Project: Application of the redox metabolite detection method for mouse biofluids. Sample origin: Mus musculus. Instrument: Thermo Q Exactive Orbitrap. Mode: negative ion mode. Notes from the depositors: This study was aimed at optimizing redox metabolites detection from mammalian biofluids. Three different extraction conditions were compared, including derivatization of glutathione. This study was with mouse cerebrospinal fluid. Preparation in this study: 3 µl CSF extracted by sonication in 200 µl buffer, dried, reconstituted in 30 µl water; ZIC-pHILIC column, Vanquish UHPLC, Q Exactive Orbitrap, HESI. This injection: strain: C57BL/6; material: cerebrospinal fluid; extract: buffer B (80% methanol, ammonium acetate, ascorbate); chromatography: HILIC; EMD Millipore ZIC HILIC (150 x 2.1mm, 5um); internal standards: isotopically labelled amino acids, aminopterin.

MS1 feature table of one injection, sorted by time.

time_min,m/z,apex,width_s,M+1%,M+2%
10.44,360.908,3.0e4,16,-,-
10.44,242.031,2.6e4,18,-,-
10.44,155.072,2.2e4,13,-,-
10.44,273.025,2.0e4,21,-,-
10.44,246.028,1.9e4,7,-,-
10.48,275.125,8.1e4,12,-,-
10.48,320.916,4.3e4,18,-,-
10.48,304.951,4.1e4,20,-,-
10.48,328.925,3.2e4,49,-,-
10.48,302.966,2.4e4,8,-,-
10.50,420.962,5.6e4,12,-,-
10.50,326.933,4.3e4,19,-,-
10.51,304.068,1.4e5,13,13,-
10.51,193.036,1.4e5,24,-,-
10.51,206.031,8.7e4,15,-,-
10.51,241.036,6.3e4,33,-,-
10.51,398.980,5.6e4,15,-,-
10.51,208.935,4.8e4,78,-,-
10.51,313.931,3.7e4,54,-,-
10.51,292.892,3.6e4,37,-,-
10.51,310.902,3.1e4,20,-,-
10.51,266.151,3.0e4,9,-,-
10.51,125.900,2.7e4,22,-,-
10.51,330.047,2.7e4,18,-,-
10.51,134.048,2.6e4,20,-,-
10.51,194.976,2.4e4,15,-,-
10.51,449.988,2.4e4,11,-,-
10.51,334.992,2.4e4,13,-,-
10.51,442.944,2.4e4,12,-,-
10.51,112.040,2.2e4,33,-,-
10.51,77.970,1.9e4,15,-,-
10.51,353.201,1.9e4,15,-,-
10.53,254.944,4.6e4,21,-,-
10.53,428.006,2.1e4,11,-,-
10.55,86.025,1.4e5,9,-,-
10.55,174.005,1.0e5,15,-,-
10.55,112.004,8.3e4,15,-,-
10.55,145.012,7.3e4,20,-,-
10.55,102.020,7.0e4,15,-,-
10.55,238.979,6.5e4,26,-,-
